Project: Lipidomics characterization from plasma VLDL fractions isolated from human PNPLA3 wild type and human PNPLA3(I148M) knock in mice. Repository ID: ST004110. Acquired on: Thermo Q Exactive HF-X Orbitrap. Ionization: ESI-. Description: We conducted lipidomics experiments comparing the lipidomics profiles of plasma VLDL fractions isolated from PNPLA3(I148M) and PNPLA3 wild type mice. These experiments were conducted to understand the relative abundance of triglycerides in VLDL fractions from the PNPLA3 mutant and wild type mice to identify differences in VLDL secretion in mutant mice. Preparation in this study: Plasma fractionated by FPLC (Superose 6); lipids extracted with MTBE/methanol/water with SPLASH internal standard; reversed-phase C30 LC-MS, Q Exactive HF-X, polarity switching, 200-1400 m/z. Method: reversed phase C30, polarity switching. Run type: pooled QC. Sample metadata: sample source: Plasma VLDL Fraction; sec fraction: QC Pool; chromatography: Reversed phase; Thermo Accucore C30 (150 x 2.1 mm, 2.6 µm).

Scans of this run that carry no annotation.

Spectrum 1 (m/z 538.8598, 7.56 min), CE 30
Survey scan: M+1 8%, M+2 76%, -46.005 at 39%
85.9667 7
132.9178 6
184.8999 6
210.2683 100
241.9816 6
290.8838 7
339.2802 6
416.9334 8
428.9395 7
446.9250 7
486.9942 8

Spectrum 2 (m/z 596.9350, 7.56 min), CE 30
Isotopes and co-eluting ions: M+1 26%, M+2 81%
50.0333 10
69.9820 9
115.9196 18
185.1472 10
210.9308 100
250.1719 12
351.9962 11
381.1880 13
400.1357 10
483.1183 12

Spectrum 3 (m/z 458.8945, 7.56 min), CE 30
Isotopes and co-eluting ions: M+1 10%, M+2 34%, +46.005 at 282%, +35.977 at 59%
80.1018 29
97.9345 29
162.1347 34
214.7612 100
238.1423 26
335.2105 27
351.9578 27
456.9412 26

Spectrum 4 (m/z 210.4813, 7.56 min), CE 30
74.0009 22
91.9785 23
112.9846 100
119.9816 23
150.0081 44
162.1267 26
178.9102 78
182.9604 26
205.1883 26

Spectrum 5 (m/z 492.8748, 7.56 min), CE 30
56.0349 70
58.9115 66
68.0027 67
103.0720 68
158.0601 66
189.8636 100
218.2156 78
291.2094 85
300.7986 81
383.2163 73
419.4778 83

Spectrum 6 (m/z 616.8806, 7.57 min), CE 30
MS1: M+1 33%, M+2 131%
94.0270 18
100.9324 28
115.9197 60
133.0521 16
158.9749 30
206.0155 18
213.0629 100
239.9896 17
248.2594 19
269.7957 18
531.3071 20

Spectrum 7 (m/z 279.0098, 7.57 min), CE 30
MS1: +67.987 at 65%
59.0270 5
128.0092 100
157.0051 5
169.8952 6
214.7681 26
232.9247 8

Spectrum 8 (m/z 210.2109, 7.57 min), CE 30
63.9766 34
96.9711 35
112.9850 89
150.0076 51
178.9103 100
180.7901 46

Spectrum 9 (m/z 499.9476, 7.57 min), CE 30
58.9710 33
61.9872 100
90.0564 32
125.0678 38
150.8463 31
157.8374 34
240.3011 34
287.0848 32
354.6933 40
373.1008 35
423.1411 34

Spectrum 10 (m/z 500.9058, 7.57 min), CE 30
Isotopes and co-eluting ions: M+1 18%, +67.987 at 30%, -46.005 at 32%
91.8874 11
158.8339 11
164.8944 10
211.1634 100
211.1761 35
220.8724 12
273.9336 11
321.1565 13
378.0970 12
398.0641 11

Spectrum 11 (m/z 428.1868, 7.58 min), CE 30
118.0587 77
134.0459 97
135.8195 89
137.0268 75
216.2116 76
245.0862 86
295.3365 100
311.2277 75
339.0412 82
383.1891 88
386.1708 86

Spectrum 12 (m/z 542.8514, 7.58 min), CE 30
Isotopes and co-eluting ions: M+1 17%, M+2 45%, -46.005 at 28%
86.0197 8
109.0266 8
114.8538 7
117.0591 7
122.0601 7
210.9482 100
462.2485 9
507.1539 9

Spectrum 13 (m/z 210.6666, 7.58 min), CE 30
59.9314 17
59.9493 16
68.9945 19
102.0710 19
112.9845 100
131.0884 19
150.9880 25
151.0056 32
167.2111 19
178.9101 41
196.9619 22

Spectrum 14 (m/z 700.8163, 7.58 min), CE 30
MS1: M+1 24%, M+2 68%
100.9328 83
103.0451 51
112.9689 47
115.9195 100
191.2103 52
203.9431 52
328.3401 54
347.3809 58
439.7845 54
471.3235 50

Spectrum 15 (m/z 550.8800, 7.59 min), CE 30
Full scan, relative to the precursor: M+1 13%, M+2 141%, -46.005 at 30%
123.1088 10
132.1111 11
159.0737 11
162.1220 14
211.2094 100
211.2224 22
213.8972 10
335.8944 11
468.0666 10

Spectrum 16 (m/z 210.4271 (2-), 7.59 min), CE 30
51.8106 17
57.0760 21
63.2026 18
68.6827 18
75.0375 18
75.6435 18
103.1227 18
107.7617 17
108.4570 17
112.9845 100
113.1659 19
116.0573 23
135.6196 17
147.0094 20
169.5915 20
174.2003 23
178.9104 55
184.4774 20
193.1458 20
200.6013 18
249.4482 21
264.8277 21
302.6029 70

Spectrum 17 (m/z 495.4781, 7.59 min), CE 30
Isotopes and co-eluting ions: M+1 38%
59.0128 42
432.8365 39
439.6586 46
472.8224 40
495.4781 100

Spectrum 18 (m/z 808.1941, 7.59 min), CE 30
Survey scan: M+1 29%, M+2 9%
79.9365 41
91.0211 67
128.0092 48
165.0400 99
166.0396 59
167.0369 81
223.0278 100
225.0255 67
348.2537 36
420.2763 39
433.9248 42
458.9341 37
518.7699 40
567.9782 43

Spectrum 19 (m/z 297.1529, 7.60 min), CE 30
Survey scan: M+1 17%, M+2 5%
68.9483 2
108.0857 2
149.0087 5
150.0481 2
153.9795 2
210.7703 3
210.7810 22
264.7988 2
264.9848 5
281.0158 7
297.1529 100

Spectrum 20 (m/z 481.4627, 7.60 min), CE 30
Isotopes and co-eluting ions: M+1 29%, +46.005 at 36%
59.0128 100
79.0208 20
119.0684 23
132.9428 19
273.9547 26
287.2066 23
448.0506 25
460.4788 21
469.4402 22
481.4630 37

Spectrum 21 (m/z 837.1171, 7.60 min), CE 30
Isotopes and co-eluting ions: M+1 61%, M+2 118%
61.9484 22
68.0913 19
73.9952 21
75.0188 21
78.9178 100
87.0463 21
87.9427 21
100.8580 19
108.0003 24
221.2357 21
338.2998 23
380.4102 22

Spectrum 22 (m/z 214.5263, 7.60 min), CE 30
59.0709 45
60.0323 44
76.0827 61
154.9466 100
168.9990 55
175.8634 48
210.9279 45

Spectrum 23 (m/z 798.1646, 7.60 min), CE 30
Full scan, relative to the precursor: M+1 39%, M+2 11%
66.9488 66
149.8875 78
162.0963 100
173.0689 88
177.0409 82
198.0635 75
381.7260 86
429.0807 87
627.8760 95
750.8530 96

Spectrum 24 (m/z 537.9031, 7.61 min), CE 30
61.9872 100
69.0182 30
113.0456 34
114.0290 36
147.8996 31
214.7480 70
233.1228 34
311.9891 34
340.3530 37
449.3050 35

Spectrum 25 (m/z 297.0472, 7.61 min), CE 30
62.0820 7
118.9081 6
149.0088 9
162.0822 8
264.9845 11
281.0159 22
297.0472 100

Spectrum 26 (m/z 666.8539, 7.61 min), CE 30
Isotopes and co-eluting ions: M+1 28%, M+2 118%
54.0419 33
63.9452 34
87.0169 32
100.9326 79
115.9197 100
144.1853 34
146.0404 34
158.9745 45
162.0850 38
205.0934 44
297.3440 35
421.2601 32
616.3995 37

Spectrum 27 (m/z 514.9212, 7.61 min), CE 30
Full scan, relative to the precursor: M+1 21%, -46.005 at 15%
68.0187 68
70.0545 69
132.1088 72
274.0487 87
465.3989 100

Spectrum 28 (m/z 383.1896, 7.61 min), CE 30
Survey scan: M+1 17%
59.0127 45
99.9246 31
105.9283 16
115.9197 20
116.9276 100
129.8232 17
141.1549 18
144.9881 19
151.1793 17
290.1288 18
335.2736 17
383.1889 98

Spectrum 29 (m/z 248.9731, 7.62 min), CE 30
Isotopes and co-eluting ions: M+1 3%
248.8977 1
248.9432 1
248.9731 100
248.9973 1
249.0038 1
249.0404 1

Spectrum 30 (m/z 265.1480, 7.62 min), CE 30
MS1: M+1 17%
55.9016 4
64.9976 4
96.9590 14
155.8194 5
247.1841 5
265.1479 100

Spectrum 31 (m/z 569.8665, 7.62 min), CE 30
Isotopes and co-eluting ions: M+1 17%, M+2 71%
61.9872 86
110.0924 27
165.9221 27
214.1920 55
214.2046 100
241.0543 33
329.3511 33

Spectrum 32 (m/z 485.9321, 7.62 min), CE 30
61.9873 100
115.1383 29
236.8066 27
237.2068 27
275.1971 30
342.1842 27
400.2692 30
405.9852 29
483.4549 31

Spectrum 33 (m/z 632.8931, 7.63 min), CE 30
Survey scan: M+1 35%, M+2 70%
115.9199 100
148.9426 49
152.9848 48
165.1698 41
201.1456 48
220.1493 44
229.7795 48
232.0171 50
300.2918 47
302.2532 52
305.7148 55
329.7887 44
381.0063 56
432.2669 53
560.7956 64

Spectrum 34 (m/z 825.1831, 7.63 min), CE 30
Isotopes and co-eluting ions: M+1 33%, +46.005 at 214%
58.0389 14
61.9760 15
61.9873 100
74.1007 13
101.1392 12
152.1850 13
153.9931 13
188.2303 13
432.9522 15
625.2354 15
733.3091 15

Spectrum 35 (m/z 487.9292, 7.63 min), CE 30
61.9872 100
96.9696 21
112.1423 21
189.9915 20
201.0765 19
214.7692 94
339.8989 19
357.2030 20
377.0972 20
392.9620 25
411.2943 20

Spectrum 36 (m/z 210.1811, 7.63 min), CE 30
112.9846 100
142.8139 37
150.0078 47
155.1801 46
174.0882 36
178.9102 93

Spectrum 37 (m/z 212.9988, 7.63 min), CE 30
98.1139 6
112.9844 13
118.9233 26
125.1448 6
125.1498 6
128.0092 100
130.9587 6
168.9886 54
176.1808 6
189.0164 6

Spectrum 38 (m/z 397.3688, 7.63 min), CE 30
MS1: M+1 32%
57.9854 6
59.0127 75
65.0713 6
72.9769 6
133.0465 6
134.1747 6
155.9367 6
157.8798 6
162.0678 6
167.0594 6
196.8861 6
210.1823 100
397.3687 36

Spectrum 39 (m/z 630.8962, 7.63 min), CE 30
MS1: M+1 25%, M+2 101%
100.9325 68
101.0712 60
115.9196 100
128.9794 45
158.9745 60
246.0630 51
345.3561 47
370.1501 54
381.0550 41
387.4685 46
529.0304 50
577.4638 54
619.2592 49

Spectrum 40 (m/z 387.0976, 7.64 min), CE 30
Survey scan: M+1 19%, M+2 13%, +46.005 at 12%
68.9235 72
70.8829 69
76.0244 93
156.0473 100
323.2750 100

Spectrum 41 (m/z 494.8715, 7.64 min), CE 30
124.0946 78
211.8690 100
275.8940 78
279.0572 84

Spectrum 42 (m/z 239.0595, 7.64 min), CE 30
91.0210 6
223.0280 100

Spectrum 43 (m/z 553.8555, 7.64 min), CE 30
61.9872 100
160.8901 39
446.1033 56

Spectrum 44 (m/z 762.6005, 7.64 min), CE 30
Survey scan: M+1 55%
58.9807 7
61.9873 100
76.9629 7
80.8748 7
88.9292 6
147.0717 6
210.7825 41
210.7952 35
259.2691 8
535.2329 7
615.7757 7
624.5005 7
723.0546 7

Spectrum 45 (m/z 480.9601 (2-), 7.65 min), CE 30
72.0628 28
87.3420 29
96.9705 24
98.8129 31
100.4973 28
105.5785 26
110.7477 30
120.2814 29
167.0199 28
180.7543 28
210.7518 32
210.7818 45
214.5274 100
214.5392 62
222.4123 31
292.2735 32
302.6059 38
367.0840 30
402.1118 32
829.5463 31
920.2103 33

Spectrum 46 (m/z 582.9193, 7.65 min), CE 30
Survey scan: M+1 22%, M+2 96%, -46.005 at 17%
62.9735 52
64.0146 52
100.9323 100
103.8520 58
115.9194 88
122.9933 50
158.9748 82
183.0272 57
244.8872 54
247.2010 50
262.0105 67
277.1939 60
292.7180 62
351.1150 56
356.3755 55
396.7884 55
398.1359 55
435.4432 67
468.1478 56
485.5642 71
492.0952 59
569.5150 63

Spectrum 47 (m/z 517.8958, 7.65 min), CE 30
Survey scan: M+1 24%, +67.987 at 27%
61.9873 100
101.0846 43
137.0078 40
380.9124 43
426.2610 43

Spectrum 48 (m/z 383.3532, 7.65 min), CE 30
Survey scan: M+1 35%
55.9319 19
59.0127 56
99.9247 64
100.9326 22
110.0037 19
115.9196 27
116.9275 100
128.8634 25
134.9798 22
251.1681 23
347.4080 21
383.3527 95

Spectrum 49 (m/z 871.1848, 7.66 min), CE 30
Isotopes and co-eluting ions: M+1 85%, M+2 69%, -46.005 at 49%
68.9947 40
70.9653 12
101.0414 12
103.9931 13
112.9847 100
162.0956 13
173.8912 15
180.1149 12
280.9391 15
427.7293 14
467.5191 14

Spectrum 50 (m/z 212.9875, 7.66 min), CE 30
57.0177 5
58.0607 5
61.9873 6
63.9744 5
108.9193 4
112.9846 16
118.9231 24
128.0092 100
166.9930 6
168.9888 48
210.1744 13
210.1820 24
210.1946 53

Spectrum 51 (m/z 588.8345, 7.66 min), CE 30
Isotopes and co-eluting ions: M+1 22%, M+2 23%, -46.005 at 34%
112.9845 89
116.8744 91
130.9058 88
142.0792 82
423.0067 100
